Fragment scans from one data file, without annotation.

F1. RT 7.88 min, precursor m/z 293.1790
Peak m/z  RelativeIntensity
293.180  1000
96.960  233

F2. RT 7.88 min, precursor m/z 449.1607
Peak m/z  RelativeIntensity
381.174  1000
116.928  218
99.926  148
115.920  111
449.160  29
144.923  21

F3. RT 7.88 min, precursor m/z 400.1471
Peak m/z  RelativeIntensity
400.147  1000
118.900  152
99.926  144
364.171  83
135.902  71
115.921  42
116.928  39

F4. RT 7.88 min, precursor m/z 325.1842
Peak m/z  RelativeIntensity
325.185  1000
183.012  50
304.983  28

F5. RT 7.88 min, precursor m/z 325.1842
Peak m/z  RelativeIntensity
325.185  1000
304.983  46
183.012  39

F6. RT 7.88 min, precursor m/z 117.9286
Peak m/z  RelativeIntensity
117.929  1000
100.926  184
101.924  23

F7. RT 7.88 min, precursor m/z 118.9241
Peak m/z  RelativeIntensity
116.928  1000
115.921  573
114.934  53
113.926  34
118.927  28
118.924  28

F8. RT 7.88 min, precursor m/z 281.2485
Peak m/z  RelativeIntensity
281.249  1000
280.983  31

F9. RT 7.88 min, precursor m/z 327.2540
Peak m/z  RelativeIntensity
309.244  1000
185.118  955
171.103  753
155.144  93
242.986  92

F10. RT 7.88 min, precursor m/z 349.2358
Peak m/z  RelativeIntensity
349.236  1000
281.249  890
305.285  66

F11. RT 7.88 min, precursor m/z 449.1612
Peak m/z  RelativeIntensity
381.174  1000
116.929  222
99.926  148
115.921  112
449.160  31
144.924  21

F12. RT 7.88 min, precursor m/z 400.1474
Peak m/z  RelativeIntensity
381.174  1000
116.928  831
115.921  476
382.176  310
134.895  94
117.929  94
144.923  90
112.986  90
281.249  90
99.926  75
100.934  52
379.180  50
114.934  43
383.178  35
136.892  28
113.926  27
118.924  24
118.927  23
132.923  22

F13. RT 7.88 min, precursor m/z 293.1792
Peak m/z  RelativeIntensity
116.928  1000
115.921  573
117.929  115
114.934  53
113.926  34
118.927  28
118.924  28
293.179  24

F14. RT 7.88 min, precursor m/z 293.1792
Peak m/z  RelativeIntensity
293.180  1000
96.960  253

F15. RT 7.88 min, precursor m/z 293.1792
Peak m/z  RelativeIntensity
293.180  1000
96.960  136

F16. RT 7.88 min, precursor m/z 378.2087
Peak m/z  RelativeIntensity
351.250  1000
378.209  947
90.977  732
283.263  666
265.253  394
327.227  328
80.948  265
352.254  211
140.068  158
284.266  129
82.945  114
266.256  75
158.964  64
328.230  61
376.214  60
353.256  24

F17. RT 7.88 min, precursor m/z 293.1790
Peak m/z  RelativeIntensity
293.179  1000
96.960  249

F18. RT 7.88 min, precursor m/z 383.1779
Peak m/z  RelativeIntensity
383.177  1000
118.926  84
117.929  77
116.929  76
99.926  63
101.924  60
100.926  52
117.919  38
115.921  37

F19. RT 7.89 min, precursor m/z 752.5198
Peak m/z  RelativeIntensity
752.520  1000
378.209  333
579.263  216
380.209  188
580.266  82
379.212  80
382.204  73
381.213  42
383.207  21
376.214  19
581.269  17
384.201  10

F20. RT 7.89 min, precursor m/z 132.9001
Peak m/z  RelativeIntensity
115.921  1000
132.900  421

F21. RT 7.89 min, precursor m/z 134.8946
Peak m/z  RelativeIntensity
134.895  1000
132.900  54

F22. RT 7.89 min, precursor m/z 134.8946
Peak m/z  RelativeIntensity
134.895  1000
99.926  18
117.918  5

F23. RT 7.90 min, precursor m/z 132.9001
Peak m/z  RelativeIntensity
115.921  1000
132.900  400

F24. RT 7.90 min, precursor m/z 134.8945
Peak m/z  RelativeIntensity
134.895  1000
99.926  17
117.918  5

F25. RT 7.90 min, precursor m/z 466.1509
Peak m/z  RelativeIntensity
381.174  1000
466.152  400
116.929  289
99.926  193
115.921  128

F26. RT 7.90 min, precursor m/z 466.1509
Peak m/z  RelativeIntensity
381.174  1000
466.151  443
116.928  281
99.926  187
115.921  116

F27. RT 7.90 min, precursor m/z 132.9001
Peak m/z  RelativeIntensity
115.921  1000
132.900  323

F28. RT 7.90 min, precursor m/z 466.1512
Peak m/z  RelativeIntensity
381.174  1000
382.176  305
134.895  98
379.180  50
383.178  36
136.892  31
466.151  23

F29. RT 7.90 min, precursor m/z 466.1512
Peak m/z  RelativeIntensity
381.174  1000
466.152  401
116.929  284
99.926  184
115.921  124

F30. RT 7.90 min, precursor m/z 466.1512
Peak m/z  RelativeIntensity
381.174  1000
466.152  418
116.929  285
99.926  178
115.921  112
